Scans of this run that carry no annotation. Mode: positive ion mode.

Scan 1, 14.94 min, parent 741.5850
m/z 209.104, Int. 7;
m/z 281.048, Int. 12;
m/z 405.151, Int. 11;
m/z 429.100, Int. 6;
m/z 466.313, Int. 7;
m/z 585.284, Int. 7;
m/z 692.399, Int. 7;
m/z 714.434, Int. 7;
m/z 715.449, Int. 5;
m/z 741.591, Int. 100

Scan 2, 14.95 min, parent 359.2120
m/z 73.043, Int. 50;
m/z 187.019, Int. 59;
m/z 241.152, Int. 41;
m/z 255.112, Int. 41;
m/z 268.309, Int. 68;
m/z 325.992, Int. 41;
m/z 326.973, Int. 43;
m/z 341.030, Int. 100;
m/z 343.012, Int. 45;
m/z 359.209, Int. 54

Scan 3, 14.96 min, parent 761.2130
m/z 281.048, Int. 82;
m/z 283.050, Int. 100;
m/z 357.074, Int. 42;
m/z 430.095, Int. 42;
m/z 431.089, Int. 78;
m/z 431.103, Int. 40;
m/z 432.099, Int. 57;
m/z 505.110, Int. 46;
m/z 506.109, Int. 89;
m/z 761.215, Int. 71

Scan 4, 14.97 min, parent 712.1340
m/z 99.008, Int. 24;
m/z 175.138, Int. 42;
m/z 356.074, Int. 46;
m/z 374.320, Int. 22;
m/z 389.293, Int. 25;
m/z 545.320, Int. 19;
m/z 575.029, Int. 32;
m/z 584.968, Int. 17;
m/z 677.531, Int. 18;
m/z 712.130, Int. 100

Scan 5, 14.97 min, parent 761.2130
m/z 281.050, Int. 34;
m/z 282.054, Int. 100;
m/z 283.048, Int. 76;
m/z 284.062, Int. 30;
m/z 357.067, Int. 30;
m/z 430.088, Int. 48;
m/z 431.089, Int. 46;
m/z 432.082, Int. 42;
m/z 505.107, Int. 53;
m/z 506.113, Int. 48

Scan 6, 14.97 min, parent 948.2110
m/z 320.738, Int. 7;
m/z 355.068, Int. 7;
m/z 482.367, Int. 7;
m/z 489.083, Int. 9;
m/z 632.597, Int. 8;
m/z 802.602, Int. 6;
m/z 863.540, Int. 6;
m/z 864.336, Int. 6;
m/z 920.953, Int. 6;
m/z 948.198, Int. 100

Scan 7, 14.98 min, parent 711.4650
m/z 139.914, Int. 6;
m/z 261.033, Int. 7;
m/z 430.279, Int. 7;
m/z 475.828, Int. 10;
m/z 505.943, Int. 7;
m/z 542.052, Int. 7;
m/z 556.188, Int. 7;
m/z 650.809, Int. 6;
m/z 671.239, Int. 7;
m/z 711.466, Int. 100

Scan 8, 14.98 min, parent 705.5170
m/z 101.098, Int. 7;
m/z 537.076, Int. 5;
m/z 537.508, Int. 6;
m/z 564.381, Int. 6;
m/z 606.956, Int. 7;
m/z 607.395, Int. 5;
m/z 620.906, Int. 5;
m/z 622.169, Int. 5;
m/z 663.470, Int. 5;
m/z 705.525, Int. 100

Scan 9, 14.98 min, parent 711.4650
m/z 166.032, Int. 18;
m/z 326.018, Int. 17;
m/z 369.321, Int. 18;
m/z 461.146, Int. 30;
m/z 558.953, Int. 33;
m/z 638.414, Int. 20;
m/z 666.447, Int. 20;
m/z 667.281, Int. 22;
m/z 671.450, Int. 23;
m/z 711.457, Int. 100

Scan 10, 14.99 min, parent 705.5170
m/z 241.205, Int. 100;
m/z 269.263, Int. 55;
m/z 309.142, Int. 68;
m/z 334.196, Int. 68;
m/z 381.201, Int. 57;
m/z 496.335, Int. 59;
m/z 641.428, Int. 57;
m/z 661.402, Int. 70;
m/z 666.576, Int. 61;
m/z 677.429, Int. 57

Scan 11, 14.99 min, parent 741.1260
m/z 151.072, Int. 37;
m/z 221.086, Int. 39;
m/z 281.061, Int. 100;
m/z 341.023, Int. 46;
m/z 351.718, Int. 36;
m/z 364.316, Int. 33;
m/z 369.137, Int. 50;
m/z 582.372, Int. 43;
m/z 637.890, Int. 48;
m/z 713.960, Int. 37

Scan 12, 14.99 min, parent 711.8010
m/z 244.061, Int. 6;
m/z 339.036, Int. 4;
m/z 366.905, Int. 4;
m/z 445.174, Int. 4;
m/z 467.302, Int. 5;
m/z 525.835, Int. 4;
m/z 533.454, Int. 5;
m/z 623.064, Int. 12;
m/z 693.530, Int. 5;
m/z 711.811, Int. 100

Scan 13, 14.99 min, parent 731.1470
m/z 165.092, Int. 7;
m/z 459.303, Int. 8;
m/z 515.359, Int. 16;
m/z 531.465, Int. 6;
m/z 547.383, Int. 4;
m/z 671.602, Int. 4;
m/z 690.500, Int. 7;
m/z 693.409, Int. 5;
m/z 704.903, Int. 4;
m/z 731.155, Int. 100

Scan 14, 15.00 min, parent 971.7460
m/z 100.112, Int. 5;
m/z 149.023, Int. 7;
m/z 355.161, Int. 5;
m/z 528.086, Int. 7;
m/z 585.877, Int. 6;
m/z 793.524, Int. 5;
m/z 816.518, Int. 6;
m/z 846.503, Int. 6;
m/z 953.883, Int. 5;
m/z 971.741, Int. 100

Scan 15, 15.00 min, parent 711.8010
m/z 273.124, Int. 36;
m/z 374.303, Int. 35;
m/z 564.998, Int. 25;
m/z 617.301, Int. 47;
m/z 635.811, Int. 100

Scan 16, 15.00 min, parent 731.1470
m/z 272.940, Int. 4;
m/z 335.232, Int. 3;
m/z 373.229, Int. 4;
m/z 431.100, Int. 4;
m/z 504.822, Int. 7;
m/z 605.328, Int. 3;
m/z 691.466, Int. 3;
m/z 717.732, Int. 4;
m/z 731.157, Int. 100

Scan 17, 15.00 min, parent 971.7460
m/z 149.132, Int. 3;
m/z 443.023, Int. 3;
m/z 514.178, Int. 3;
m/z 803.289, Int. 3;
m/z 804.879, Int. 4;
m/z 856.914, Int. 4;
m/z 931.953, Int. 3;
m/z 948.579, Int. 5;
m/z 971.741, Int. 100

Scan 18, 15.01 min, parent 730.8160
m/z 224.082, Int. 3;
m/z 259.050, Int. 3;
m/z 264.180, Int. 6;
m/z 334.061, Int. 7;
m/z 417.266, Int. 4;
m/z 533.046, Int. 4;
m/z 557.318, Int. 4;
m/z 645.076, Int. 5;
m/z 652.494, Int. 6;
m/z 730.825, Int. 100

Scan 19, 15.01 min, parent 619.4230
m/z 175.146, Int. 100;
m/z 280.059, Int. 67;
m/z 296.991, Int. 67;
m/z 313.694, Int. 85;
m/z 337.211, Int. 70;
m/z 363.233, Int. 67;
m/z 406.144, Int. 81;
m/z 577.431, Int. 74;
m/z 577.684, Int. 89

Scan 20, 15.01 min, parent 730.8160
m/z 297.068, Int. 5;
m/z 436.478, Int. 5;
m/z 475.509, Int. 5;
m/z 547.340, Int. 7;
m/z 577.078, Int. 5;
m/z 590.522, Int. 6;
m/z 663.469, Int. 6;
m/z 680.458, Int. 10;
m/z 710.160, Int. 10;
m/z 730.820, Int. 100

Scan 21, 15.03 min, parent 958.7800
m/z 486.872, Int. 6;
m/z 659.499, Int. 4;
m/z 726.815, Int. 5;
m/z 790.380, Int. 6;
m/z 823.983, Int. 4;
m/z 855.477, Int. 11;
m/z 958.773, Int. 100

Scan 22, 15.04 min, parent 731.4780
m/z 159.100, Int. 5;
m/z 209.024, Int. 6;
m/z 353.214, Int. 5;
m/z 396.098, Int. 5;
m/z 546.228, Int. 7;
m/z 559.363, Int. 7;
m/z 571.946, Int. 9;
m/z 635.880, Int. 5;
m/z 650.787, Int. 5;
m/z 731.484, Int. 100

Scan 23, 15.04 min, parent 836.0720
m/z 513.366, Int. 4;
m/z 559.514, Int. 7;
m/z 559.718, Int. 4;
m/z 632.029, Int. 4;
m/z 679.440, Int. 4;
m/z 679.468, Int. 5;
m/z 794.972, Int. 3;
m/z 823.868, Int. 4;
m/z 836.070, Int. 100

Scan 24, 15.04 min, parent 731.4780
m/z 243.931, Int. 37;
m/z 398.118, Int. 47;
m/z 465.046, Int. 35;
m/z 606.952, Int. 37;
m/z 620.607, Int. 41;
m/z 663.394, Int. 100;
m/z 665.430, Int. 82;
m/z 714.035, Int. 43

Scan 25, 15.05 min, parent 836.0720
m/z 235.141, Int. 5;
m/z 277.873, Int. 5;
m/z 291.221, Int. 4;
m/z 446.298, Int. 6;
m/z 593.454, Int. 7;
m/z 608.549, Int. 6;
m/z 719.475, Int. 5;
m/z 788.059, Int. 8;
m/z 809.526, Int. 4;
m/z 836.065, Int. 100

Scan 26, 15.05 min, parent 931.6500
m/z 292.851, Int. 1;
m/z 633.517, Int. 1;
m/z 648.310, Int. 1;
m/z 684.132, Int. 1;
m/z 773.648, Int. 1;
m/z 803.605, Int. 1;
m/z 823.824, Int. 1;
m/z 900.333, Int. 1;
m/z 931.643, Int. 100

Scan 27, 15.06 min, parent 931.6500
m/z 169.089, Int. 1;
m/z 303.706, Int. 1;
m/z 496.373, Int. 1;
m/z 598.520, Int. 1;
m/z 629.422, Int. 1;
m/z 645.875, Int. 1;
m/z 666.175, Int. 1;
m/z 871.724, Int. 1;
m/z 874.495, Int. 1;
m/z 931.640, Int. 100

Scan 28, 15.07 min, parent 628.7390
m/z 157.092, Int. 48;
m/z 264.069, Int. 60;
m/z 277.193, Int. 57;
m/z 372.251, Int. 74;
m/z 415.237, Int. 40;
m/z 479.556, Int. 100;
m/z 562.420, Int. 53;
m/z 586.586, Int. 71;
m/z 602.300, Int. 47;
m/z 623.954, Int. 43

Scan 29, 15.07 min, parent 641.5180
m/z 257.148, Int. 5;
m/z 342.209, Int. 6;
m/z 356.316, Int. 4;
m/z 415.258, Int. 7;
m/z 421.118, Int. 4;
m/z 553.335, Int. 5;
m/z 597.513, Int. 4;
m/z 600.491, Int. 4;
m/z 630.890, Int. 4;
m/z 641.521, Int. 100

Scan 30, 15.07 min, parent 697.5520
m/z 246.198, Int. 7;
m/z 375.003, Int. 4;
m/z 379.357, Int. 4;
m/z 585.293, Int. 3;
m/z 616.969, Int. 8;
m/z 630.408, Int. 4;
m/z 641.358, Int. 5;
m/z 653.395, Int. 3;
m/z 669.484, Int. 4;
m/z 697.561, Int. 100

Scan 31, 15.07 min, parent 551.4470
m/z 180.152, Int. 29;
m/z 187.076, Int. 18;
m/z 211.096, Int. 29;
m/z 281.839, Int. 13;
m/z 285.292, Int. 19;
m/z 296.282, Int. 16;
m/z 446.300, Int. 17;
m/z 525.848, Int. 14;
m/z 532.555, Int. 14;
m/z 551.447, Int. 100

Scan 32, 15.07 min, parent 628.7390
m/z 99.085, Int. 48;
m/z 222.135, Int. 46;
m/z 228.820, Int. 96;
m/z 245.104, Int. 100;
m/z 357.186, Int. 46;
m/z 415.274, Int. 44;
m/z 537.290, Int. 44;
m/z 562.270, Int. 73

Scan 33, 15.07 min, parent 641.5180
m/z 87.039, Int. 6;
m/z 123.941, Int. 6;
m/z 369.108, Int. 11;
m/z 386.999, Int. 6;
m/z 387.051, Int. 12;
m/z 415.260, Int. 6;
m/z 451.249, Int. 7;
m/z 524.352, Int. 7;
m/z 586.309, Int. 6;
m/z 641.524, Int. 100

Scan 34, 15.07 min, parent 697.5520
m/z 207.096, Int. 4;
m/z 354.081, Int. 4;
m/z 435.095, Int. 3;
m/z 485.800, Int. 3;
m/z 549.082, Int. 3;
m/z 585.285, Int. 3;
m/z 621.436, Int. 5;
m/z 648.439, Int. 7;
m/z 689.431, Int. 4;
m/z 697.560, Int. 100

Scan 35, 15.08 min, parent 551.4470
m/z 204.034, Int. 100;
m/z 239.023, Int. 31;
m/z 287.358, Int. 28;
m/z 296.340, Int. 78;
m/z 348.383, Int. 52;
m/z 384.203, Int. 33;
m/z 440.204, Int. 50;
m/z 496.254, Int. 33

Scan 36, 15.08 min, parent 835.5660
m/z 221.097, Int. 100;
m/z 238.185, Int. 29;
m/z 265.177, Int. 29;
m/z 283.300, Int. 37;
m/z 380.250, Int. 31;
m/z 584.211, Int. 31;
m/z 732.195, Int. 46;
m/z 754.937, Int. 61;
m/z 787.539, Int. 69;
m/z 787.599, Int. 31

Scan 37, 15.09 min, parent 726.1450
m/z 262.180, Int. 21;
m/z 281.043, Int. 26;
m/z 302.209, Int. 25;
m/z 357.073, Int. 20;
m/z 431.109, Int. 27;
m/z 597.296, Int. 20;
m/z 685.423, Int. 38;
m/z 686.428, Int. 76;
m/z 698.982, Int. 24;
m/z 726.152, Int. 100

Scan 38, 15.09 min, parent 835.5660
m/z 349.139, Int. 5;
m/z 553.070, Int. 4;
m/z 629.416, Int. 24;
m/z 719.556, Int. 10;
m/z 786.776, Int. 5;
m/z 789.568, Int. 4;
m/z 805.448, Int. 7;
m/z 835.577, Int. 100

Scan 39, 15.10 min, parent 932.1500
m/z 161.116, Int. 2;
m/z 440.319, Int. 1;
m/z 556.328, Int. 1;
m/z 593.542, Int. 1;
m/z 623.697, Int. 1;
m/z 721.944, Int. 1;
m/z 722.812, Int. 1;
m/z 735.531, Int. 1;
m/z 739.500, Int. 1;
m/z 932.146, Int. 100

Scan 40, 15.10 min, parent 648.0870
m/z 249.107, Int. 35;
m/z 269.262, Int. 100;
m/z 343.216, Int. 28;
m/z 407.970, Int. 28;
m/z 525.987, Int. 43;
m/z 566.976, Int. 33;
m/z 580.353, Int. 30;
m/z 583.256, Int. 39

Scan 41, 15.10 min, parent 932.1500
m/z 446.959, Int. 1;
m/z 472.888, Int. 1;
m/z 525.780, Int. 1;
m/z 564.996, Int. 2;
m/z 604.954, Int. 1;
m/z 704.669, Int. 1;
m/z 832.903, Int. 1;
m/z 916.855, Int. 1;
m/z 924.993, Int. 1;
m/z 932.150, Int. 100

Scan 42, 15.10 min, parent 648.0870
m/z 255.234, Int. 4;
m/z 257.241, Int. 4;
m/z 269.250, Int. 6;
m/z 341.339, Int. 4;
m/z 353.653, Int. 5;
m/z 431.986, Int. 4;
m/z 551.323, Int. 5;
m/z 608.419, Int. 10;
m/z 636.054, Int. 7;
m/z 648.096, Int. 100

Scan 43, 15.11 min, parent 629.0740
m/z 89.056, Int. 66;
m/z 100.970, Int. 91;
m/z 189.053, Int. 63;
m/z 265.159, Int. 63;
m/z 384.229, Int. 69;
m/z 407.069, Int. 59;
m/z 485.476, Int. 81;
m/z 487.015, Int. 100;
m/z 513.155, Int. 66;
m/z 534.521, Int. 59

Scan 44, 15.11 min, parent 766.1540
m/z 388.250, Int. 9;
m/z 429.088, Int. 5;
m/z 436.937, Int. 8;
m/z 505.315, Int. 6;
m/z 577.519, Int. 7;
m/z 621.388, Int. 5;
m/z 629.100, Int. 5;
m/z 732.631, Int. 6;
m/z 737.803, Int. 8;
m/z 766.156, Int. 100

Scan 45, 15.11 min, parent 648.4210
m/z 118.069, Int. 4;
m/z 269.247, Int. 9;
m/z 270.245, Int. 4;
m/z 291.195, Int. 10;
m/z 297.044, Int. 4;
m/z 297.284, Int. 4;
m/z 437.168, Int. 4;
m/z 439.890, Int. 5;
m/z 631.161, Int. 4;
m/z 648.429, Int. 100

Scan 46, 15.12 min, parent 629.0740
m/z 124.920, Int. 40;
m/z 238.963, Int. 58;
m/z 380.747, Int. 37;
m/z 409.314, Int. 53;
m/z 436.162, Int. 100;
m/z 460.749, Int. 44;
m/z 544.478, Int. 39;
m/z 544.945, Int. 37;
m/z 546.978, Int. 39;
m/z 627.323, Int. 54

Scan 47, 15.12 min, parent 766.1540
m/z 235.061, Int. 8;
m/z 301.068, Int. 8;
m/z 317.178, Int. 14;
m/z 324.995, Int. 16;
m/z 429.097, Int. 10;
m/z 434.090, Int. 9;
m/z 467.378, Int. 9;
m/z 556.755, Int. 10;
m/z 577.523, Int. 11;
m/z 766.152, Int. 100

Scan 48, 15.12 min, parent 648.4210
m/z 242.215, Int. 37;
m/z 256.240, Int. 35;
m/z 265.183, Int. 63;
m/z 269.247, Int. 100;
m/z 352.955, Int. 35;
m/z 567.972, Int. 35;
m/z 577.014, Int. 48;
m/z 596.358, Int. 63;
m/z 602.498, Int. 46

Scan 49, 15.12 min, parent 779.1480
m/z 457.265, Int. 3;
m/z 477.299, Int. 2;
m/z 515.948, Int. 2;
m/z 571.487, Int. 3;
m/z 624.589, Int. 3;
m/z 652.309, Int. 3;
m/z 671.912, Int. 5;
m/z 748.629, Int. 6;
m/z 764.496, Int. 6;
m/z 779.153, Int. 100

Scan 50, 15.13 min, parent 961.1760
m/z 364.260, Int. 4;
m/z 620.409, Int. 3;
m/z 830.611, Int. 3;
m/z 830.744, Int. 4;
m/z 843.991, Int. 4;
m/z 879.942, Int. 3;
m/z 920.992, Int. 3;
m/z 921.953, Int. 3;
m/z 961.170, Int. 100

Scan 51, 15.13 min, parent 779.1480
m/z 107.975, Int. 11;
m/z 118.096, Int. 14;
m/z 480.427, Int. 13;
m/z 551.025, Int. 30;
m/z 580.093, Int. 16;
m/z 589.048, Int. 15;
m/z 622.486, Int. 16;
m/z 761.657, Int. 16;
m/z 774.430, Int. 19;
m/z 779.137, Int. 100

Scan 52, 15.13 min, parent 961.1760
m/z 254.177, Int. 10;
m/z 456.921, Int. 7;
m/z 516.764, Int. 7;
m/z 549.253, Int. 9;
m/z 567.288, Int. 6;
m/z 662.114, Int. 7;
m/z 706.797, Int. 9;
m/z 764.180, Int. 11;
m/z 789.839, Int. 8;
m/z 961.170, Int. 100

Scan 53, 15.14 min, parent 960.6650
m/z 404.144, Int. 3;
m/z 601.737, Int. 3;
m/z 617.526, Int. 7;
m/z 657.464, Int. 3;
m/z 817.539, Int. 3;
m/z 819.108, Int. 3;
m/z 858.901, Int. 3;
m/z 882.656, Int. 3;
m/z 960.669, Int. 100

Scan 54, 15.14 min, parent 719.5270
m/z 245.114, Int. 85;
m/z 369.371, Int. 73;
m/z 376.330, Int. 77;
m/z 417.242, Int. 100;
m/z 461.288, Int. 77;
m/z 569.349, Int. 88;
m/z 569.368, Int. 100;
m/z 609.424, Int. 100;
m/z 674.456, Int. 77;
m/z 701.529, Int. 92

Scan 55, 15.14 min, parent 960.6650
m/z 300.964, Int. 4;
m/z 365.151, Int. 5;
m/z 740.601, Int. 3;
m/z 802.648, Int. 3;
m/z 825.495, Int. 4;
m/z 920.044, Int. 3;
m/z 931.656, Int. 4;
m/z 933.612, Int. 3;
m/z 951.122, Int. 3;
m/z 960.662, Int. 100

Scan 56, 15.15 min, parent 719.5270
m/z 258.982, Int. 21;
m/z 312.296, Int. 19;
m/z 326.970, Int. 14;
m/z 373.263, Int. 14;
m/z 432.924, Int. 16;
m/z 538.977, Int. 100;
m/z 575.003, Int. 36;
m/z 622.459, Int. 14;
m/z 662.529, Int. 17;
m/z 679.418, Int. 16

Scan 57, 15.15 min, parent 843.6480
m/z 350.330, Int. 6;
m/z 383.905, Int. 8;
m/z 462.309, Int. 10;
m/z 515.342, Int. 11;
m/z 762.237, Int. 18;
m/z 783.820, Int. 8;
m/z 791.033, Int. 16;
m/z 827.668, Int. 6;
m/z 832.795, Int. 6;
m/z 843.649, Int. 100

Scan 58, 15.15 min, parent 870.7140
m/z 369.360, Int. 7;
m/z 409.073, Int. 7;
m/z 468.289, Int. 7;
m/z 605.338, Int. 7;
m/z 662.234, Int. 9;
m/z 705.104, Int. 7;
m/z 761.590, Int. 17;
m/z 828.955, Int. 8;
m/z 848.576, Int. 9;
m/z 870.720, Int. 100

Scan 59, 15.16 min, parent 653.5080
m/z 266.143, Int. 45;
m/z 277.918, Int. 52;
m/z 279.210, Int. 100;
m/z 311.290, Int. 73;
m/z 367.326, Int. 57;
m/z 381.244, Int. 55;
m/z 475.007, Int. 48;
m/z 562.366, Int. 52;
m/z 562.385, Int. 50;
m/z 650.227, Int. 55

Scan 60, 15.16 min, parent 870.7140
m/z 176.130, Int. 47;
m/z 243.153, Int. 33;
m/z 559.273, Int. 36;
m/z 680.444, Int. 36;
m/z 797.449, Int. 62;
m/z 846.351, Int. 45;
m/z 848.230, Int. 60;
m/z 856.584, Int. 100

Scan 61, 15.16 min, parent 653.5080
m/z 133.084, Int. 43;
m/z 273.142, Int. 50;
m/z 321.244, Int. 39;
m/z 389.118, Int. 80;
m/z 499.226, Int. 85;
m/z 534.399, Int. 100;
m/z 575.412, Int. 52;
m/z 587.310, Int. 61;
m/z 612.499, Int. 41;
m/z 636.594, Int. 43

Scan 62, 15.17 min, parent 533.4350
m/z 185.187, Int. 43;
m/z 211.061, Int. 39;
m/z 219.150, Int. 100;
m/z 253.106, Int. 47;
m/z 330.099, Int. 41;
m/z 355.233, Int. 41;
m/z 364.924, Int. 47;
m/z 394.289, Int. 39;
m/z 473.495, Int. 73;
m/z 516.280, Int. 39

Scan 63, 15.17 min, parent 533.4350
m/z 95.092, Int. 14;
m/z 229.012, Int. 17;
m/z 247.044, Int. 14;
m/z 281.048, Int. 14;
m/z 309.194, Int. 14;
m/z 349.182, Int. 24;
m/z 461.287, Int. 13;
m/z 488.402, Int. 17;
m/z 506.191, Int. 14;
m/z 533.439, Int. 100

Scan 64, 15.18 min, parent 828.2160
m/z 229.152, Int. 11;
m/z 332.115, Int. 18;
m/z 408.665, Int. 12;
m/z 505.237, Int. 11;
m/z 505.856, Int. 15;
m/z 576.020, Int. 15;
m/z 672.488, Int. 11;
m/z 713.471, Int. 13;
m/z 826.012, Int. 13;
m/z 828.211, Int. 100

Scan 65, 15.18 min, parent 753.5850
m/z 186.989, Int. 6;
m/z 190.124, Int. 7;
m/z 214.154, Int. 8;
m/z 214.993, Int. 6;
m/z 325.177, Int. 6;
m/z 480.203, Int. 8;
m/z 642.422, Int. 6;
m/z 730.836, Int. 7;
m/z 743.233, Int. 11;
m/z 753.585, Int. 100

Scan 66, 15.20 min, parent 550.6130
m/z 181.958, Int. 55;
m/z 261.150, Int. 75;
m/z 282.280, Int. 68;
m/z 283.282, Int. 59;
m/z 304.132, Int. 100;
m/z 381.287, Int. 68;
m/z 383.187, Int. 73;
m/z 495.289, Int. 95;
m/z 505.369, Int. 57;
m/z 509.432, Int. 82

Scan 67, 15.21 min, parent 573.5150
m/z 147.995, Int. 31;
m/z 215.180, Int. 28;
m/z 223.242, Int. 37;
m/z 233.144, Int. 42;
m/z 312.302, Int. 32;
m/z 533.448, Int. 100;
m/z 533.470, Int. 46;
m/z 533.498, Int. 80;
m/z 534.464, Int. 29;
m/z 545.379, Int. 29

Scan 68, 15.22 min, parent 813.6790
m/z 116.109, Int. 57;
m/z 210.117, Int. 32;
m/z 416.720, Int. 73;
m/z 631.985, Int. 37;
m/z 711.724, Int. 46;
m/z 730.649, Int. 41;
m/z 765.547, Int. 38;
m/z 790.195, Int. 62;
m/z 790.892, Int. 81;
m/z 813.679, Int. 100

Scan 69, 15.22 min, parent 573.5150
m/z 148.963, Int. 11;
m/z 161.134, Int. 9;
m/z 233.120, Int. 12;
m/z 328.086, Int. 9;
m/z 513.336, Int. 9;
m/z 517.315, Int. 33;
m/z 532.442, Int. 9;
m/z 533.385, Int. 8;
m/z 533.452, Int. 100;
m/z 533.472, Int. 59

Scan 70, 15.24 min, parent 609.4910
m/z 133.991, Int. 100;
m/z 231.108, Int. 47;
m/z 307.107, Int. 60;
m/z 331.144, Int. 47;
m/z 506.342, Int. 64;
m/z 527.938, Int. 64;
m/z 569.295, Int. 47;
m/z 569.383, Int. 56

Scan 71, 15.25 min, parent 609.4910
m/z 257.073, Int. 26;
m/z 281.055, Int. 11;
m/z 283.260, Int. 12;
m/z 286.964, Int. 11;
m/z 297.275, Int. 14;
m/z 305.133, Int. 11;
m/z 564.431, Int. 25;
m/z 579.175, Int. 15;
m/z 604.392, Int. 14;
m/z 609.495, Int. 100

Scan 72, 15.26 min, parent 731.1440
m/z 96.924, Int. 29;
m/z 196.118, Int. 31;
m/z 236.087, Int. 34;
m/z 261.179, Int. 31;
m/z 351.170, Int. 31;
m/z 484.312, Int. 100;
m/z 494.268, Int. 37;
m/z 647.033, Int. 29;
m/z 674.722, Int. 38;
m/z 696.607, Int. 29

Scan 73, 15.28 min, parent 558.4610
m/z 122.075, Int. 69;
m/z 158.962, Int. 69;
m/z 242.044, Int. 77;
m/z 281.970, Int. 100;
m/z 282.131, Int. 92;
m/z 301.138, Int. 69;
m/z 501.401, Int. 77;
m/z 516.474, Int. 88;
m/z 558.454, Int. 63

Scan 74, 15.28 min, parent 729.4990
m/z 217.080, Int. 32;
m/z 233.057, Int. 32;
m/z 447.284, Int. 39;
m/z 506.343, Int. 38;
m/z 531.404, Int. 100;
m/z 583.475, Int. 33;
m/z 612.426, Int. 32;
m/z 659.001, Int. 62;
m/z 669.444, Int. 35;
m/z 729.494, Int. 41

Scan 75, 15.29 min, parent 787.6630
m/z 137.133, Int. 18;
m/z 182.972, Int. 11;
m/z 341.025, Int. 13;
m/z 430.904, Int. 14;
m/z 458.225, Int. 15;
m/z 614.975, Int. 16;
m/z 649.451, Int. 20;
m/z 651.938, Int. 12;
m/z 748.640, Int. 34;
m/z 787.654, Int. 100

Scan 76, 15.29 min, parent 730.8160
m/z 133.081, Int. 6;
m/z 260.024, Int. 5;
m/z 505.337, Int. 5;
m/z 542.416, Int. 6;
m/z 632.758, Int. 5;
m/z 685.320, Int. 7;
m/z 688.185, Int. 6;
m/z 730.818, Int. 100

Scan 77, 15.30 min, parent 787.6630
m/z 295.152, Int. 49;
m/z 306.198, Int. 54;
m/z 355.081, Int. 54;
m/z 493.163, Int. 57;
m/z 546.518, Int. 59;
m/z 554.034, Int. 59;
m/z 703.609, Int. 65;
m/z 716.469, Int. 49;
m/z 743.447, Int. 100;
m/z 760.821, Int. 57

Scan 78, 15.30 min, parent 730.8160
m/z 245.946, Int. 8;
m/z 310.232, Int. 11;
m/z 536.985, Int. 28;
m/z 562.374, Int. 22;
m/z 577.293, Int. 9;
m/z 578.355, Int. 10;
m/z 584.380, Int. 10;
m/z 620.020, Int. 9;
m/z 714.935, Int. 11;
m/z 730.821, Int. 100

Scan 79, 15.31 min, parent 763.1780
m/z 119.096, Int. 25;
m/z 133.090, Int. 7;
m/z 286.061, Int. 8;
m/z 479.498, Int. 8;
m/z 492.323, Int. 8;
m/z 596.272, Int. 9;
m/z 605.415, Int. 15;
m/z 669.368, Int. 7;
m/z 686.129, Int. 17;
m/z 763.184, Int. 100

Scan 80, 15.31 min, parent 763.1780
m/z 161.123, Int. 7;
m/z 284.149, Int. 10;
m/z 420.022, Int. 5;
m/z 431.092, Int. 7;
m/z 485.847, Int. 13;
m/z 506.119, Int. 8;
m/z 585.348, Int. 7;
m/z 675.394, Int. 5;
m/z 718.465, Int. 6;
m/z 763.186, Int. 100

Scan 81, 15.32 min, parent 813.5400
m/z 389.270, Int. 18;
m/z 413.886, Int. 18;
m/z 607.289, Int. 21;
m/z 813.533, Int. 100

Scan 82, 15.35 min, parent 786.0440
m/z 85.066, Int. 7;
m/z 184.070, Int. 5;
m/z 201.110, Int. 7;
m/z 251.813, Int. 8;
m/z 413.357, Int. 8;
m/z 416.952, Int. 5;
m/z 661.206, Int. 7;
m/z 718.966, Int. 5;
m/z 757.856, Int. 5;
m/z 786.046, Int. 100

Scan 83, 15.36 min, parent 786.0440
m/z 317.938, Int. 11;
m/z 357.147, Int. 7;
m/z 395.032, Int. 7;
m/z 437.532, Int. 20;
m/z 506.350, Int. 9;
m/z 545.303, Int. 7;
m/z 545.437, Int. 9;
m/z 582.988, Int. 7;
m/z 781.544, Int. 9;
m/z 786.044, Int. 100

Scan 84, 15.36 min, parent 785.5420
m/z 250.108, Int. 7;
m/z 387.053, Int. 5;
m/z 419.050, Int. 18;
m/z 508.488, Int. 27;
m/z 572.315, Int. 9;
m/z 612.383, Int. 6;
m/z 649.049, Int. 8;
m/z 651.683, Int. 7;
m/z 663.478, Int. 9;
m/z 785.547, Int. 100

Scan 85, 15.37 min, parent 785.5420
m/z 175.135, Int. 6;
m/z 341.284, Int. 4;
m/z 391.059, Int. 4;
m/z 482.872, Int. 4;
m/z 672.177, Int. 4;
m/z 704.967, Int. 4;
m/z 785.548, Int. 100

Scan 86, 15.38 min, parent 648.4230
m/z 301.910, Int. 45;
m/z 314.943, Int. 65;
m/z 438.197, Int. 100;
m/z 587.063, Int. 30;
m/z 644.468, Int. 28

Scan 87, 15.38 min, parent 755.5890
m/z 293.197, Int. 3;
m/z 297.000, Int. 3;
m/z 458.442, Int. 5;
m/z 465.344, Int. 3;
m/z 471.382, Int. 3;
m/z 499.284, Int. 4;
m/z 524.142, Int. 3;
m/z 540.366, Int. 4;
m/z 585.391, Int. 3;
m/z 755.596, Int. 100

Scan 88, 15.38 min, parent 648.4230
m/z 167.794, Int. 25;
m/z 229.152, Int. 25;
m/z 305.141, Int. 24;
m/z 400.270, Int. 29;
m/z 451.129, Int. 44;
m/z 482.708, Int. 28;
m/z 612.744, Int. 34;
m/z 617.638, Int. 31;
m/z 634.431, Int. 100;
m/z 636.313, Int. 31

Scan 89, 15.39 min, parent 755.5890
m/z 242.905, Int. 4;
m/z 245.068, Int. 2;
m/z 432.401, Int. 2;
m/z 553.151, Int. 2;
m/z 586.257, Int. 3;
m/z 600.217, Int. 2;
m/z 647.454, Int. 3;
m/z 650.968, Int. 2;
m/z 734.492, Int. 2;
m/z 755.599, Int. 100

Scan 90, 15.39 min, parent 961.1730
m/z 240.159, Int. 1;
m/z 450.975, Int. 1;
m/z 572.843, Int. 1;
m/z 615.322, Int. 1;
m/z 735.480, Int. 1;
m/z 854.932, Int. 1;
m/z 863.495, Int. 4;
m/z 919.305, Int. 2;
m/z 944.268, Int. 1;
m/z 961.163, Int. 100

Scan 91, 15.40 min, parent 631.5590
m/z 100.109, Int. 37;
m/z 211.087, Int. 40;
m/z 242.042, Int. 38;
m/z 281.254, Int. 56;
m/z 348.116, Int. 38;
m/z 564.922, Int. 100;
m/z 569.579, Int. 35;
m/z 588.407, Int. 73

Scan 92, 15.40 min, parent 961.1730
m/z 79.056, Int. 1;
m/z 140.824, Int. 1;
m/z 583.475, Int. 1;
m/z 666.027, Int. 2;
m/z 711.116, Int. 2;
m/z 714.098, Int. 1;
m/z 867.528, Int. 1;
m/z 884.687, Int. 1;
m/z 942.803, Int. 2;
m/z 961.164, Int. 100

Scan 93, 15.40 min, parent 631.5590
m/z 251.897, Int. 48;
m/z 447.242, Int. 35;
m/z 455.313, Int. 35;
m/z 522.823, Int. 67;
m/z 555.059, Int. 67;
m/z 564.424, Int. 46;
m/z 571.520, Int. 100;
m/z 589.117, Int. 44;
m/z 591.449, Int. 46;
m/z 604.324, Int. 35

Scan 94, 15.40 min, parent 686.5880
m/z 323.332, Int. 28;
m/z 345.179, Int. 100;
m/z 459.392, Int. 29;
m/z 488.119, Int. 54;
m/z 493.295, Int. 35;
m/z 514.962, Int. 29;
m/z 515.365, Int. 30;
m/z 573.173, Int. 29;
m/z 659.003, Int. 58

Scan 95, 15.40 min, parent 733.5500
m/z 211.098, Int. 5;
m/z 240.970, Int. 7;
m/z 313.029, Int. 7;
m/z 379.314, Int. 5;
m/z 479.293, Int. 7;
m/z 642.921, Int. 7;
m/z 652.969, Int. 11;
m/z 665.942, Int. 7;
m/z 706.185, Int. 6;
m/z 733.552, Int. 100

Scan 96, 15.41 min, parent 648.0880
m/z 233.171, Int. 41;
m/z 411.823, Int. 42;
m/z 432.721, Int. 39;
m/z 461.249, Int. 41;
m/z 507.660, Int. 42;
m/z 563.039, Int. 100;
m/z 578.352, Int. 38;
m/z 613.561, Int. 38;
m/z 621.383, Int. 73

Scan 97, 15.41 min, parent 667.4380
m/z 312.255, Int. 33;
m/z 393.289, Int. 38;
m/z 464.879, Int. 33;
m/z 547.327, Int. 39;
m/z 597.863, Int. 100;
m/z 627.008, Int. 72;
m/z 649.623, Int. 54;
m/z 655.902, Int. 54

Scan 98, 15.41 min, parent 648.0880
m/z 125.022, Int. 76;
m/z 167.087, Int. 73;
m/z 227.121, Int. 100;
m/z 351.238, Int. 73;
m/z 412.837, Int. 73;
m/z 456.940, Int. 76;
m/z 477.124, Int. 100;
m/z 497.365, Int. 73;
m/z 629.083, Int. 82;
m/z 633.081, Int. 79

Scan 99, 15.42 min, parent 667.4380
m/z 315.010, Int. 5;
m/z 452.043, Int. 4;
m/z 586.347, Int. 6;
m/z 596.318, Int. 5;
m/z 600.080, Int. 6;
m/z 667.447, Int. 100

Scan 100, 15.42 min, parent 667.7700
m/z 175.953, Int. 12;
m/z 311.317, Int. 7;
m/z 356.084, Int. 7;
m/z 420.034, Int. 12;
m/z 479.259, Int. 7;
m/z 504.307, Int. 6;
m/z 544.431, Int. 17;
m/z 619.965, Int. 7;
m/z 667.779, Int. 100

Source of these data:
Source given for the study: cover crops
Preparation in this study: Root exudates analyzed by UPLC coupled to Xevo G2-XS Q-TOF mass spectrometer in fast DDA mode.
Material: root exudate
Dataset: CoverCrop RootExudates LCMS/MS DDA
